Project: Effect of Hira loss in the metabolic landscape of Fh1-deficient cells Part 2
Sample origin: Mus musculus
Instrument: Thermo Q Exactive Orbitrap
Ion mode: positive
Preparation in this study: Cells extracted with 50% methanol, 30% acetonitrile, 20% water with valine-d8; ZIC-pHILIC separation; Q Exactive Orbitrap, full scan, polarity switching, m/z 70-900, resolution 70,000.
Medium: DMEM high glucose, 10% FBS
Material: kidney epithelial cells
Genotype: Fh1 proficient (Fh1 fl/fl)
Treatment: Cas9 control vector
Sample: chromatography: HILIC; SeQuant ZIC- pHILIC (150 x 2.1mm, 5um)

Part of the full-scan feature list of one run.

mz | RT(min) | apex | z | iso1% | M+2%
205.068 | 8.38 | 1.8e7 | 1 | 6 | 1
239.139 | 8.38 | 3.3e6 | 1 | 14 | -
171.113 | 8.42 | 9.7e6 | - | - | -
83.060 | 8.42 | 2.5e6 | - | - | -
166.053 | 8.46 | 4.0e6 | 1 | 5 | 5
175.108 | 8.51 | 1.2e7 | 1 | 9 | 1
117.066 | 8.57 | 1.4e7 | 1 | 5 | 1
104.071 | 8.74 | 5.7e6 | - | - | -
247.129 | 8.80 | 9.2e6 | 1 | 11 | -
116.071 | 8.80 | 3.4e6 | 1 | 6 | -
118.086 | 8.80 | 1.7e6 | - | - | -
315.158 | 8.86 | 1.7e6 | - | - | -
247.058 | 8.88 | 2.1e6 | 1 | 9 | -
104.071 | 8.90 | 7.0e6 | 1 | 6 | -
104.071 | 8.94 | 9.2e6 | 1 | 5 | -
188.103 | 8.99 | 1.4e7 | 1 | 8 | -
423.183 | 8.99 | 1.6e6 | - | - | -
445.164 | 9.01 | 3.4e6 | - | - | -
171.113 | 9.09 | 1.6e7 | - | - | -
190.107 | 9.09 | 4.0e6 | - | - | -
275.135 | 9.09 | 2.6e6 | 1 | 10 | -
102.055 | 9.09 | 1.8e6 | - | - | -
250.051 | 9.11 | 2.2e6 | 1 | 9 | -
229.118 | 9.11 | 1.6e6 | - | - | -
235.080 | 9.17 | 2.7e6 | - | - | -
102.055 | 9.19 | 2.4e7 | - | - | -
74.060 | 9.19 | 8.8e6 | - | - | -
236.073 | 9.21 | 1.6e6 | - | - | -
212.095 | 9.26 | 1.9e8 | 1 | 9 | 5
171.113 | 9.26 | 1.7e7 | - | - | -
194.084 | 9.26 | 9.2e6 | 1 | 8 | 6
120.065 | 9.28 | 1.9e8 | 1 | 5 | 1
102.055 | 9.28 | 3.5e7 | 1 | 5 | -
74.060 | 9.28 | 1.2e7 | 1 | 3 | -
83.060 | 9.30 | 2.8e6 | - | - | -
203.052 | 9.30 | 2.6e6 | - | - | -
106.086 | 9.30 | 1.8e6 | - | - | -
276.191 | 9.32 | 2.4e6 | 1 | 14 | -
234.077 | 9.38 | 3.5e7 | - | - | -
171.113 | 9.38 | 1.6e7 | 1 | 10 | -
132.065 | 9.40 | 2.3e6 | - | - | -
106.086 | 9.40 | 2.1e6 | 1 | 6 | 7
349.117 | 9.46 | 3.8e7 | 1 | 13 | 4
280.092 | 9.46 | 2.5e6 | 1 | 8 | -
147.076 | 9.48 | 1.6e6 | - | - | -
343.153 | 9.52 | 1.7e6 | 1 | 14 | -
132.066 | 9.54 | 4.6e7 | 1 | 6 | -
128.018 | 9.54 | 2.6e6 | - | - | -
156.077 | 9.57 | 1.8e7 | - | - | -
104.107 | 9.57 | 3.4e6 | - | - | -
167.048 | 9.61 | 5.9e6 | - | - | -
126.022 | 9.63 | 1.2e8 | 1 | 2 | 5
251.037 | 9.63 | 7.6e6 | - | - | -
102.128 | 9.63 | 1.9e6 | - | - | -
83.060 | 9.65 | 3.7e6 | - | - | -
132.077 | 9.67 | 1.4e9 | 1 | 4 | -
156.077 | 9.67 | 2.9e7 | - | - | -
215.070 | 9.69 | 3.2e6 | - | - | -
132.073 | 9.71 | 1.1e7 | 1 | 5 | 6
132.072 | 9.71 | 1.1e7 | 1 | 5 | 6
132.118 | 9.71 | 4.6e6 | - | - | -
114.066 | 9.71 | 4.6e6 | - | - | -
132.085 | 9.71 | 3.5e6 | - | - | -
258.065 | 9.71 | 1.9e6 | - | - | -
258.224 | 9.71 | 1.9e6 | - | - | -
258.083 | 9.71 | 1.7e6 | - | - | -
133.080 | 9.73 | 6.5e7 | 1 | 2 | -
133.074 | 9.73 | 1.5e7 | 1 | 5 | -
263.146 | 9.73 | 9.0e6 | 1 | 7 | -
132.083 | 9.73 | 5.1e6 | - | - | -
132.059 | 9.73 | 2.7e6 | - | - | -
90.055 | 9.75 | 6.6e7 | 1 | 3 | -
132.081 | 9.75 | 7.4e6 | - | - | -
343.164 | 9.75 | 5.7e6 | - | - | -
258.121 | 9.75 | 5.2e6 | - | - | -
132.093 | 9.75 | 4.0e6 | - | - | -
258.128 | 9.75 | 2.9e6 | - | - | -
258.155 | 9.75 | 1.9e6 | - | - | -
124.998 | 9.75 | 1.7e6 | - | - | -
389.179 | 9.77 | 4.0e7 | 1 | 15 | 2
134.081 | 9.77 | 6.7e6 | - | - | -
184.073 | 9.77 | 2.4e6 | - | - | -
258.110 | 9.79 | 1.1e9 | 1 | 9 | 1
104.107 | 9.79 | 9.0e6 | 1 | 8 | -
129.066 | 9.79 | 4.4e6 | - | - | -
259.107 | 9.79 | 4.1e6 | - | - | -
132.068 | 9.79 | 3.3e6 | 1 | 11 | 21
132.086 | 9.79 | 2.6e6 | - | - | -
646.283 | 9.79 | 2.5e6 | 1 | 35 | -
133.082 | 9.79 | 2.1e6 | - | - | -
132.088 | 9.79 | 1.7e6 | - | - | -
515.213 | 9.81 | 4.0e7 | 1 | 17 | 4
132.036 | 9.81 | 3.1e6 | - | - | -
262.102 | 9.81 | 2.6e6 | - | - | -
132.119 | 9.83 | 3.4e6 | - | - | -
284.107 | 9.83 | 2.1e6 | - | - | -
258.088 | 9.85 | 2.3e6 | - | - | -
537.195 | 9.88 | 1.9e6 | 1 | 11 | -
280.092 | 9.90 | 5.7e6 | - | - | -
156.077 | 9.92 | 3.8e7 | - | - | -
129.066 | 9.92 | 1.7e7 | 1 | 7 | -
110.071 | 9.92 | 5.2e6 | - | - | -
469.198 | 9.92 | 4.8e6 | 1 | 21 | -
290.134 | 9.98 | 1.4e7 | 1 | 12 | 2
110.027 | 10.00 | 9.7e6 | - | - | -
90.055 | 10.00 | 6.8e6 | - | - | -
156.077 | 10.06 | 5.5e7 | 1 | 0 | -
110.071 | 10.06 | 8.0e6 | 1 | 6 | -
349.117 | 10.06 | 4.0e6 | 1 | 14 | 5
157.080 | 10.06 | 3.8e6 | - | - | -
367.164 | 10.06 | 2.9e6 | 1 | 17 | -
170.057 | 10.06 | 2.7e6 | - | - | -
120.066 | 10.06 | 2.1e6 | 1 | 7 | -
171.113 | 10.11 | 9.3e6 | 1 | 10 | -
239.139 | 10.11 | 1.9e6 | 1 | 13 | -
120.066 | 10.13 | 2.1e6 | - | - | -
381.145 | 10.17 | 1.6e6 | 1 | 12 | -
147.076 | 10.19 | 1.4e8 | - | - | -
170.058 | 10.25 | 1.5e7 | 1 | 6 | -
147.076 | 10.27 | 7.4e8 | 1 | 6 | -
358.164 | 10.27 | 1.0e7 | 1 | 17 | 6
130.064 | 10.27 | 2.2e6 | - | - | -
130.045 | 10.29 | 4.4e6 | - | - | -
147.125 | 10.31 | 2.3e6 | - | - | -
147.096 | 10.31 | 2.1e6 | - | - | -
130.050 | 10.33 | 6.6e8 | 1 | 5 | 1
171.076 | 10.33 | 3.1e7 | 1 | 8 | -
84.044 | 10.33 | 1.9e7 | 1 | 5 | -
101.071 | 10.33 | 1.2e7 | 1 | 6 | -
147.071 | 10.33 | 6.9e6 | - | - | -
147.082 | 10.33 | 5.8e6 | - | - | -
149.080 | 10.33 | 5.6e6 | - | - | -
102.055 | 10.33 | 3.1e6 | - | - | -
147.057 | 10.33 | 2.7e6 | - | - | -
147.084 | 10.33 | 2.6e6 | - | - | -
148.080 | 10.35 | 4.8e7 | 1 | 2 | -
148.073 | 10.35 | 6.4e6 | - | - | -
147.070 | 10.35 | 5.9e6 | - | - | -
131.047 | 10.35 | 2.6e6 | - | - | -
147.081 | 10.38 | 3.8e6 | - | - | -
147.094 | 10.38 | 2.7e6 | - | - | -
90.055 | 10.38 | 2.6e6 | - | - | -
147.068 | 10.38 | 2.4e6 | - | - | -
293.145 | 10.38 | 2.3e6 | - | - | -
147.066 | 10.38 | 2.2e6 | - | - | -
130.064 | 10.38 | 2.1e6 | - | - | -
130.043 | 10.38 | 2.1e6 | - | - | -
133.061 | 10.40 | 2.5e6 | - | - | -
147.028 | 10.40 | 1.6e6 | - | - | -
83.060 | 10.42 | 2.6e6 | - | - | -
169.058 | 10.46 | 1.0e7 | 1 | 6 | -
132.077 | 10.48 | 8.0e6 | - | - | -
86.060 | 10.48 | 3.8e6 | 1 | 8 | -
87.044 | 10.50 | 5.8e6 | 1 | 3 | -
104.071 | 10.52 | 3.7e7 | 1 | 4 | -
90.055 | 10.52 | 2.3e7 | 1 | 3 | -
234.077 | 10.52 | 6.2e6 | 1 | 8 | 4
84.044 | 10.52 | 4.5e6 | - | - | -
315.158 | 10.52 | 3.2e6 | 1 | 14 | -
102.128 | 10.52 | 1.8e6 | 1 | 8 | -
146.165 | 10.60 | 3.1e6 | - | - | -
87.044 | 10.63 | 2.7e6 | - | - | -
239.139 | 10.65 | 1.6e6 | 1 | 14 | -
156.077 | 10.67 | 2.3e7 | - | - | -
118.086 | 10.67 | 2.7e6 | - | - | -
666.131 | 10.69 | 3.6e6 | 1 | 24 | 8
171.113 | 10.71 | 8.6e6 | - | - | -
110.071 | 10.71 | 3.7e6 | 1 | 6 | -
423.183 | 10.71 | 3.4e6 | 1 | 17 | 7
296.116 | 10.71 | 2.1e6 | 1 | 14 | -
76.039 | 10.73 | 5.4e6 | 1 | 5 | -
559.158 | 10.73 | 1.6e6 | 1 | 23 | -
194.084 | 10.75 | 7.3e6 | 1 | 8 | 6
348.070 | 10.75 | 2.7e6 | 1 | 13 | -
212.095 | 10.77 | 2.4e8 | 1 | 7 | 5
76.039 | 10.77 | 5.9e6 | 1 | 4 | -
106.050 | 10.79 | 2.5e7 | 1 | 3 | 1
219.097 | 10.81 | 7.5e6 | 1 | 9 | -
332.561 | 10.81 | 6.7e6 | 2 | 24 | -
664.116 | 10.83 | 1.9e7 | 1 | 25 | -
519.179 | 10.83 | 8.7e6 | 1 | 20 | 8
132.077 | 10.83 | 3.8e6 | - | - | -
361.183 | 10.83 | 3.1e6 | 1 | 13 | -
102.128 | 10.83 | 1.8e6 | - | - | -
123.055 | 10.85 | 2.2e6 | 1 | 8 | -
102.055 | 10.85 | 2.1e6 | - | - | -
308.091 | 10.87 | 1.4e8 | 1 | 10 | 4
149.064 | 10.87 | 6.0e6 | - | - | -
615.174 | 10.87 | 2.8e6 | 1 | 27 | 12
190.107 | 10.87 | 2.0e6 | 1 | 10 | -
179.048 | 10.87 | 1.7e6 | - | - | -
276.119 | 10.89 | 3.3e6 | 1 | 12 | -
227.114 | 10.89 | 1.8e6 | 1 | 17 | -
148.060 | 10.94 | 5.0e8 | 1 | 0 | -
216.063 | 10.94 | 1.3e7 | 1 | 6 | -
84.044 | 10.94 | 1.3e7 | 1 | 5 | -
523.147 | 10.94 | 1.6e6 | 1 | 20 | -
149.064 | 10.98 | 3.1e7 | 1 | 2 | 1
102.055 | 10.98 | 2.6e7 | 1 | 4 | -
131.034 | 10.98 | 1.8e6 | - | - | -
130.050 | 11.00 | 1.5e8 | 1 | 6 | 1
171.076 | 11.00 | 9.6e6 | 1 | 10 | -
330.073 | 11.00 | 4.5e6 | 1 | 13 | -
148.055 | 11.00 | 4.5e6 | - | - | -
150.064 | 11.00 | 4.4e6 | - | - | -
148.065 | 11.00 | 3.2e6 | - | - | -
359.148 | 11.00 | 2.5e6 | - | - | -
249.108 | 11.08 | 2.0e7 | 1 | 10 | -
176.103 | 11.08 | 4.4e6 | 1 | 7 | -
159.076 | 11.08 | 3.0e6 | - | - | -
233.077 | 11.08 | 2.6e6 | - | - | -
491.157 | 11.10 | 2.2e6 | - | - | -
395.161 | 11.12 | 1.2e7 | - | - | -
306.129 | 11.16 | 1.4e7 | 1 | 14 | -
102.128 | 11.16 | 2.2e6 | - | - | -
98.984 | 11.16 | 2.1e6 | - | - | -
184.084 | 11.18 | 6.3e6 | - | - | -
184.005 | 11.18 | 4.9e6 | - | - | -
550.205 | 11.20 | 2.1e7 | 1 | 19 | 4
184.073 | 11.23 | 2.3e9 | 1 | 5 | 1
367.139 | 11.23 | 2.0e8 | 1 | 10 | 2
185.070 | 11.23 | 8.1e6 | - | - | -
262.050 | 11.23 | 6.8e6 | - | - | -
578.227 | 11.23 | 4.7e6 | 1 | 27 | -
733.271 | 11.23 | 2.0e6 | - | - | -
134.045 | 11.25 | 9.8e6 | 1 | 7 | -
125.000 | 11.25 | 5.2e6 | - | - | -
339.108 | 11.27 | 1.6e6 | - | - | -
134.045 | 11.29 | 1.6e7 | 1 | 5 | -
184.049 | 11.29 | 4.1e6 | - | - | -
184.101 | 11.29 | 3.4e6 | - | - | -
184.060 | 11.29 | 3.3e6 | - | - | -
184.105 | 11.29 | 2.9e6 | - | - | -
184.089 | 11.29 | 2.8e6 | - | - | -
184.043 | 11.29 | 2.8e6 | - | - | -
88.039 | 11.29 | 1.9e6 | - | - | -
396.164 | 11.31 | 1.7e6 | - | - | -
79.021 | 11.31 | 1.7e6 | - | - | -
184.142 | 11.33 | 4.0e6 | - | - | -
120.102 | 11.37 | 3.0e6 | - | - | -
427.106 | 11.39 | 2.1e6 | 1 | 16 | -
245.113 | 11.43 | 5.5e6 | 1 | 15 | -
428.179 | 11.43 | 3.9e6 | 1 | 14 | 6
206.055 | 11.50 | 4.2e6 | 1 | 5 | -
582.210 | 11.52 | 2.2e6 | 1 | 25 | -
205.082 | 11.62 | 1.4e7 | 1 | 7 | 1
231.097 | 11.68 | 4.6e6 | 1 | 10 | -
399.144 | 11.75 | 2.6e7 | 1 | 16 | 4
234.077 | 11.75 | 8.4e6 | 1 | 8 | 4
146.165 | 11.75 | 3.4e6 | 1 | 9 | -
171.113 | 11.77 | 6.9e6 | - | - | -
104.071 | 11.77 | 4.2e6 | - | - | -
156.077 | 11.77 | 3.0e6 | - | - | -
130.050 | 11.79 | 2.7e6 | 1 | 7 | -
185.076 | 11.81 | 1.4e7 | - | - | -
147.076 | 11.81 | 2.5e6 | 1 | 7 | -
276.119 | 11.83 | 2.3e6 | 1 | 11 | -
235.092 | 11.87 | 2.1e6 | 1 | 9 | -
132.077 | 11.89 | 6.1e6 | 1 | 5 | -
395.109 | 11.89 | 3.8e6 | 1 | 11 | -
212.095 | 11.91 | 1.2e8 | 1 | 8 | 5
212.043 | 11.91 | 1.1e8 | 1 | 5 | 1
423.079 | 11.91 | 1.0e7 | 1 | 9 | 2
423.131 | 11.91 | 9.3e6 | 1 | 14 | 4
608.088 | 11.91 | 7.1e6 | 1 | 19 | 6
204.087 | 11.91 | 2.4e6 | 1 | 10 | -
634.114 | 11.93 | 2.2e6 | 1 | 14 | -
625.115 | 11.93 | 1.6e6 | 1 | 19 | -
194.084 | 11.95 | 5.4e6 | 1 | 7 | 5
83.060 | 11.98 | 1.7e6 | - | - | -
258.110 | 12.00 | 2.2e6 | 1 | 12 | -
104.107 | 12.02 | 2.5e7 | - | - | -
399.144 | 12.06 | 2.6e6 | 1 | 17 | -
171.113 | 12.08 | 6.8e6 | - | - | -
234.077 | 12.08 | 3.7e6 | - | - | -
190.107 | 12.08 | 1.7e6 | - | - | -
104.107 | 12.12 | 4.6e7 | 1 | 0 | -
105.110 | 12.12 | 2.7e6 | 1 | 4 | -
131.118 | 12.12 | 2.0e6 | 1 | 9 | -
428.036 | 12.14 | 6.3e6 | 1 | 11 | 2
335.073 | 12.16 | 3.7e6 | 1 | 10 | -
204.087 | 12.16 | 2.0e6 | 1 | 8 | -
416.860 | 12.21 | 2.2e6 | 1 | 7 | -
98.984 | 12.23 | 3.0e6 | - | - | -
223.075 | 12.29 | 2.5e6 | 1 | 7 | 4
338.076 | 12.31 | 1.8e6 | 1 | 9 | -
618.073 | 12.37 | 3.2e6 | - | - | -
617.822 | 12.37 | 2.4e6 | 2 | 67 | -
618.198 | 12.39 | 2.3e6 | - | - | -
706.082 | 12.39 | 2.2e6 | - | - | -
706.225 | 12.39 | 1.9e6 | - | - | -
617.948 | 12.41 | 3.2e6 | - | - | -
171.113 | 12.46 | 5.4e6 | - | - | -
265.112 | 12.46 | 3.8e6 | - | - | -
191.066 | 12.58 | 2.2e6 | 1 | 8 | -
171.113 | 12.69 | 5.6e6 | - | - | -
422.036 | 12.73 | 3.4e6 | 1 | 12 | -
584.089 | 12.75 | 7.9e6 | 1 | 18 | 5
405.009 | 12.75 | 5.1e6 | 1 | 10 | 3
242.642 | 12.75 | 5.0e6 | 2 | 25 | -
186.016 | 12.81 | 2.2e6 | - | - | -
171.113 | 12.84 | 5.4e6 | - | - | -
427.095 | 12.88 | 1.9e6 | 1 | 14 | -
214.091 | 12.90 | 5.7e6 | 1 | 8 | -
508.003 | 12.92 | 3.5e7 | 1 | 11 | 3
212.095 | 12.96 | 1.3e8 | 1 | 7 | 1
136.062 | 12.96 | 6.8e6 | 1 | 5 | -
194.085 | 12.96 | 5.5e6 | 1 | 8 | -
247.094 | 12.96 | 1.7e6 | 1 | 11 | -
258.110 | 13.00 | 1.2e7 | - | - | -
132.077 | 13.00 | 9.1e6 | - | - | -
171.113 | 13.00 | 5.3e6 | - | - | -
130.050 | 13.00 | 4.1e6 | - | - | -
114.066 | 13.00 | 2.3e6 | - | - | -
171.113 | 13.34 | 5.3e6 | - | - | -
613.159 | 13.36 | 3.4e6 | 1 | 25 | 10
171.113 | 13.42 | 5.2e6 | - | - | -
203.150 | 13.42 | 4.8e6 | 1 | 11 | -
263.087 | 13.53 | 3.2e6 | 1 | 10 | -
502.002 | 13.72 | 5.1e6 | - | - | -
171.113 | 13.72 | 5.0e6 | - | - | -
484.976 | 13.72 | 3.3e6 | 1 | 11 | 4
171.113 | 13.82 | 5.1e6 | - | - | -
189.160 | 13.95 | 4.0e6 | 1 | 10 | 2
483.992 | 14.07 | 2.7e6 | - | - | -
171.113 | 14.14 | 5.1e6 | - | - | -
137.071 | 14.20 | 7.4e7 | 1 | 0 | -
138.074 | 14.20 | 5.8e6 | 1 | 3 | -
171.113 | 14.39 | 4.9e6 | - | - | -
161.128 | 14.48 | 2.5e6 | 1 | 8 | -
188.139 | 14.52 | 1.6e6 | 1 | 8 | -
246.181 | 14.77 | 5.1e6 | 1 | 11 | -
171.113 | 15.11 | 5.2e6 | - | - | -
423.183 | 15.22 | 1.7e6 | 1 | 16 | -
102.128 | 15.24 | 2.2e6 | 1 | 8 | -
147.113 | 15.26 | 4.1e7 | 1 | 0 | -
130.086 | 15.26 | 1.8e7 | 1 | 6 | -
358.200 | 15.26 | 1.7e7 | 1 | 12 | 4
148.116 | 15.26 | 2.7e6 | - | - | -
146.165 | 15.28 | 5.7e6 | 1 | 7 | -
104.071 | 15.45 | 2.8e6 | - | - | -
175.119 | 15.47 | 4.2e6 | - | - | -
171.113 | 15.51 | 5.0e6 | - | - | -
175.119 | 15.56 | 4.5e7 | - | - | -
175.119 | 15.66 | 1.1e8 | 1 | 7 | -
386.206 | 15.66 | 7.2e6 | 1 | 15 | 4
146.165 | 15.66 | 4.4e6 | - | - | -
171.113 | 15.96 | 4.9e6 | - | - | -
171.113 | 16.04 | 5.1e6 | - | - | -
104.071 | 16.04 | 2.8e6 | - | - | -
171.113 | 16.21 | 5.2e6 | - | - | -
146.165 | 16.57 | 3.7e6 | - | - | -
171.113 | 16.76 | 4.9e6 | - | - | -
146.165 | 16.76 | 4.3e6 | - | - | -
171.113 | 16.94 | 5.0e6 | - | - | -
239.139 | 17.04 | 2.2e6 | 1 | 14 | -
146.165 | 17.19 | 5.8e6 | - | - | -
171.113 | 17.21 | 5.0e6 | - | - | -
171.113 | 17.36 | 5.1e6 | - | - | -
234.077 | 17.62 | 4.6e6 | - | - | -
146.165 | 17.70 | 7.9e6 | - | - | -
129.957 | 17.79 | 3.2e6 | - | - | -
130.958 | 17.79 | 1.8e6 | - | - | -
212.033 | 17.81 | 1.9e6 | - | - | -
128.948 | 17.85 | 1.8e6 | - | - | -
128.953 | 17.89 | 4.3e8 | - | - | -
168.946 | 17.89 | 7.1e7 | 1 | 1 | 1
318.900 | 17.89 | 4.0e7 | 1 | 4 | 2
380.875 | 17.89 | 2.2e7 | - | - | -
402.883 | 17.89 | 2.2e7 | 1 | 5 | -
296.918 | 17.89 | 2.2e7 | 1 | 4 | 2
380.900 | 17.89 | 1.3e7 | 1 | 5 | -
252.928 | 17.89 | 1.2e7 | 1 | 2 | -
208.939 | 17.89 | 9.5e6 | - | - | -
530.829 | 17.89 | 4.6e6 | 1 | 7 | -
314.903 | 17.89 | 4.5e6 | - | - | -
822.794 | 17.89 | 4.3e6 | 1 | 12 | -
694.848 | 17.89 | 4.2e6 | 1 | 10 | 6
698.793 | 17.89 | 3.6e6 | - | - | -
130.958 | 17.89 | 3.0e6 | - | - | -
592.803 | 17.89 | 2.6e6 | 1 | 5 | -
720.775 | 17.89 | 1.9e6 | 1 | 6 | -
782.776 | 17.89 | 1.8e6 | 1 | 19 | -
234.918 | 17.91 | 1.3e8 | 1 | 2 | 1
274.910 | 17.91 | 9.0e7 | 1 | 2 | 1
340.882 | 17.91 | 3.9e7 | 1 | 4 | 2
446.846 | 17.91 | 1.5e7 | 1 | 6 | 3
424.864 | 17.91 | 1.5e7 | 1 | 5 | 4
486.865 | 17.91 | 1.3e7 | 1 | 6 | 4
464.883 | 17.91 | 1.2e7 | 1 | 7 | 5
570.847 | 17.91 | 9.4e6 | 1 | 8 | 5
486.839 | 17.91 | 7.9e6 | 1 | 4 | -
654.829 | 17.91 | 7.8e6 | 1 | 10 | -
552.811 | 17.91 | 7.7e6 | 1 | 6 | 4
716.830 | 17.91 | 7.6e6 | 1 | 9 | 5
508.847 | 17.91 | 7.0e6 | 1 | 8 | 3
592.829 | 17.91 | 5.8e6 | 1 | 12 | 4
800.812 | 17.91 | 5.3e6 | 1 | 13 | 6
676.811 | 17.91 | 5.1e6 | 1 | 8 | 6
738.812 | 17.91 | 4.7e6 | 1 | 11 | 3
